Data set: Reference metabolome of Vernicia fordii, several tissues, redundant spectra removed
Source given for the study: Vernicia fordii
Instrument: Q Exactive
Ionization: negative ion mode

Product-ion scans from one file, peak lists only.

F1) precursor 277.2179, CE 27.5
277.2179 <100>; 91.0351 <1>; 64.9875 <1>; 59.0126 <1>

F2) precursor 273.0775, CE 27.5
273.0774 <75>; 189.0555 <5>; 179.0347 <9>; 168.0380 <4>; 167.0345 <100>; 151.0030 <5>; 125.0237 <13>; 123.0444 <43>; 119.0495 <21>; 93.0336 <10>; 83.0127 <7>; 81.0335 <24>

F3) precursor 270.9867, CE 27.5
173.0088 <17>; 142.9980 <41>; 96.9687 <100>; 78.9580 <41>; 71.0127 <5>

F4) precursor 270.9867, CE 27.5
173.0089 <20>; 142.9980 <42>; 96.9687 <100>; 78.9580 <38>; 71.0127 <5>

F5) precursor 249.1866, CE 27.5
249.1864 <100>; 205.1948 <1>; 205.1598 <5>; 205.0859 <1>; 199.8245 <1>; 193.2133 <1>; 177.0191 <2>; 176.9836 <2>; 101.0233 <2>; 93.0340 <1>; 89.0023 <2>; 87.0079 <1>; 85.0284 <1>; 65.0020 <2>; 61.9870 <2>; 59.0127 <15>

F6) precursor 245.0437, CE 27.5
245.0438 <88>; 228.0517 <4>; 219.0518 <5>; 210.0412 <4>; 171.0060 <30>; 152.9953 <65>; 140.0169 <3>; 139.0397 <6>; 125.0235 <7>; 113.0237 <4>; 97.0286 <3>; 96.9687 <17>; 87.0078 <10>; 85.0285 <5>; 78.9579 <100>; 73.0284 <4>; 72.9920 <4>; 71.0127 <6>; 59.0126 <4>

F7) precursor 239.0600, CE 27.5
224.0287 <12>; 223.0284 <100>; 179.0558 <12>; 149.0091 <5>; 93.0003 <5>; 91.0211 <11>; 74.9897 <10>; 59.0126 <16>

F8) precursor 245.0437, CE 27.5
245.0438 <88>; 228.0517 <4>; 219.0518 <5>; 210.0412 <4>; 171.0060 <30>; 152.9953 <65>; 140.0169 <3>; 139.0397 <6>; 125.0235 <7>; 113.0237 <4>; 97.0286 <3>; 96.9687 <17>; 87.0078 <10>; 85.0285 <5>; 78.9579 <100>; 73.0284 <4>; 72.9920 <4>; 71.0127 <6>; 59.0126 <4>

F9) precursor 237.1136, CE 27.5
237.1147 <12>; 162.0999 <4>; 161.0967 <49>; 159.0811 <12>; 87.0441 <59>; 59.0128 <3>; 55.0177 <100>

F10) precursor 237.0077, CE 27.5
237.0074 <14>; 148.9908 <7>; 120.9957 <100>; 115.0029 <70>; 105.0007 <11>; 87.0078 <8>; 75.0076 <5>; 71.0127 <38>

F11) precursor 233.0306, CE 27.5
173.0453 <16>; 129.0187 <18>; 111.0079 <13>; 99.0079 <14>; 93.0335 <10>; 85.0284 <6>; 83.0129 <8>; 73.0283 <4>; 71.0127 <27>; 67.0178 <6>; 59.0127 <100>; 57.0334 <11>

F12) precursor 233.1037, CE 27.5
233.1036 <100>; 218.0738 <10>; 217.0721 <84>; 173.0452 <5>; 161.0635 <4>; 150.0088 <4>; 149.0090 <58>; 134.9933 <6>; 93.0335 <3>; 93.0004 <4>; 74.9896 <5>; 59.0127 <17>

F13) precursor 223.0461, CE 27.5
223.0458 <51>; 208.0379 <5>; 205.0354 <49>; 193.0136 <3>; 187.0245 <4>; 147.0292 <8>; 129.0187 <30>; 111.0080 <47>; 101.0235 <15>; 87.0079 <5>; 85.0285 <100>; 83.0128 <11>; 75.0078 <7>; 72.9919 <6>; 71.0128 <15>; 59.0127 <14>; 57.0334 <20>; 55.0176 <4>

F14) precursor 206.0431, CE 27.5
206.0420 <46>; 192.0427 <18>; 157.0140 <25>; 147.0289 <12>; 146.0170 <9>; 145.0137 <67>; 144.0061 <29>; 131.0342 <9>; 130.9980 <99>; 129.0185 <32>; 126.0272 <25>; 117.0184 <9>; 113.0236 <32>; 112.9873 <19>; 103.0030 <11>; 101.0237 <16>; 100.9870 <8>; 99.0078 <19>; 87.0078 <51>; 85.0285 <30>; 83.0130 <9>; 75.0077 <22>; 73.0283 <24>; 72.9920 <49>; 71.0127 <26>; 68.9969 <11>; 59.0127 <100>; 57.0333 <9>

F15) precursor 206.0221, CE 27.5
206.0221 <4>; 192.0053 <18>; 190.9984 <100>; 163.0033 <35>; 59.0127 <4>

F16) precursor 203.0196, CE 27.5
203.0196 <27>; 186.0399 <3>; 185.0087 <8>; 142.0222 <5>; 141.0187 <100>; 139.0031 <3>; 126.0190 <12>; 123.0080 <19>; 115.0029 <18>; 113.0235 <15>; 111.0079 <4>; 105.0184 <19>; 103.0028 <7>; 99.0078 <27>; 98.0239 <9>; 97.0285 <63>; 95.0129 <20>; 87.0077 <22>; 85.0285 <16>; 83.0126 <3>; 75.0076 <8>; 73.0283 <10>; 72.9921 <8>; 71.0127 <33>; 69.0334 <45>; 68.0131 <6>; 59.0126 <9>; 57.0334 <6>

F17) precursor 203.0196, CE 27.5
203.0196 <100>; 158.0812 <3>; 141.0188 <19>; 129.0188 <4>; 123.0080 <3>; 115.0028 <8>; 113.0233 <2>; 111.0080 <2>; 99.0080 <5>; 98.0319 <3>; 97.0285 <74>; 95.0129 <6>; 87.0077 <10>; 85.0284 <7>; 79.0178 <3>; 75.0076 <4>; 72.9919 <8>; 71.0127 <33>; 69.0334 <50>; 59.0127 <9>; 58.0287 <3>

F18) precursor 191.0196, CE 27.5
173.0452 <12>; 171.0297 <7>; 127.0393 <23>; 111.0443 <11>; 111.0079 <23>; 109.0286 <7>; 99.0442 <4>; 93.0336 <29>; 87.0077 <29>; 85.0284 <100>; 83.0492 <3>; 73.0283 <4>; 71.0127 <9>; 67.0178 <4>; 59.0127 <16>; 57.0334 <3>

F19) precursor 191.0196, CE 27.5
173.0452 <12>; 171.0297 <7>; 127.0393 <23>; 111.0443 <11>; 111.0079 <23>; 109.0286 <7>; 99.0442 <4>; 93.0336 <29>; 87.0077 <29>; 85.0284 <100>; 83.0492 <3>; 73.0283 <4>; 71.0127 <9>; 67.0178 <4>; 59.0127 <16>; 57.0334 <3>

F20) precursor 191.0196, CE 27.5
173.0452 <12>; 171.0297 <7>; 127.0393 <23>; 111.0443 <11>; 111.0079 <23>; 109.0286 <7>; 99.0442 <4>; 93.0336 <29>; 87.0077 <29>; 85.0284 <100>; 83.0492 <3>; 73.0283 <4>; 71.0127 <9>; 67.0178 <4>; 59.0127 <16>; 57.0334 <3>

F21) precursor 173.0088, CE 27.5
173.0087 <21>; 144.0009 <3>; 142.9980 <85>; 129.0184 <5>; 124.9873 <29>; 115.0027 <4>; 112.9872 <33>; 111.0445 <7>; 111.0079 <52>; 99.0078 <39>; 96.9921 <5>; 93.0336 <21>; 87.0077 <8>; 85.0284 <16>; 83.0128 <12>; 73.0284 <10>; 72.9920 <7>; 71.0127 <100>; 68.9969 <5>; 67.0178 <9>; 59.0127 <8>; 57.0334 <7>; 55.0177 <8>; 53.0019 <4>

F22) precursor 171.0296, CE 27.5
171.0297 <12>; 153.0187 <5>; 127.0393 <61>; 125.0236 <4>; 110.0318 <4>; 109.0286 <100>; 108.0208 <8>; 99.0442 <4>; 81.0335 <21>; 78.9580 <10>; 71.0127 <9>; 69.0334 <8>; 67.0178 <5>; 65.0385 <9>

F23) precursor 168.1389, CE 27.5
168.1387 <10>; 125.0237 <42>; 58.0286 <100>

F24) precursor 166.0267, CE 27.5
166.0268 <16>; 152.0110 <11>; 139.0383 <6>; 139.0031 <8>; 138.0317 <100>; 137.0238 <44>; 125.0236 <4>; 123.0443 <8>; 123.0083 <8>; 122.0320 <4>; 111.0076 <4>; 109.0287 <6>; 108.0209 <5>; 99.0442 <11>; 97.0285 <5>; 95.0491 <4>; 95.0127 <5>; 83.0127 <6>; 81.0335 <10>

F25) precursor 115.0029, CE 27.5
115.0027 <13>; 89.0136 <3>; 87.0078 <6>; 74.0235 <4>; 73.0397 <5>; 71.0491 <5>; 71.0127 <100>; 59.0126 <10>

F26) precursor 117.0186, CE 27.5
117.0186 <18>; 99.0078 <9>; 74.0317 <3>; 73.0284 <100>

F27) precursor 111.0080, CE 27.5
111.0079 <19>; 83.0128 <15>; 78.9580 <100>; 67.0178 <6>; 55.0178 <4>

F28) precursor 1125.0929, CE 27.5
1125.0900 <5>; 1065.0730 <4>; 951.0762 <5>; 463.0534 <6>; 317.9977 <6>; 316.9944 <100>; 315.9858 <5>; 302.0026 <8>; 300.9996 <93>; 299.9914 <10>; 298.9841 <20>; 275.0204 <14>; 273.0045 <12>; 270.9890 <13>; 257.0095 <6>; 247.0251 <5>; 245.0094 <11>; 242.9940 <6>; 229.0143 <10>; 217.0143 <7>; 214.9986 <4>; 201.0193 <5>; 189.0189 <6>; 173.0237 <4>; 164.9825 <7>; 163.0032 <5>; 161.0238 <4>; 95.0129 <8>

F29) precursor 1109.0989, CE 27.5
1109.0984 <8>; 1049.0770 <11>; 973.0613 <14>; 935.0821 <17>; 933.0662 <5>; 302.0030 <5>; 300.9996 <100>; 299.9919 <9>; 283.9969 <4>; 275.0205 <13>; 273.0049 <6>; 257.0097 <8>; 245.0096 <6>; 229.0144 <9>; 201.0192 <5>; 185.0242 <4>; 173.0240 <3>; 164.9826 <7>; 95.0129 <9>

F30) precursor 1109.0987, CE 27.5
1049.0781 <4>; 973.0614 <6>; 935.0820 <7>; 302.0030 <6>; 300.9996 <100>; 299.9920 <9>; 285.0048 <3>; 283.9973 <3>; 275.0205 <15>; 273.0049 <6>; 257.0097 <8>; 245.0095 <7>; 229.0144 <10>; 201.0193 <5>; 185.0241 <4>; 164.9826 <6>; 163.0033 <3>; 95.0129 <10>
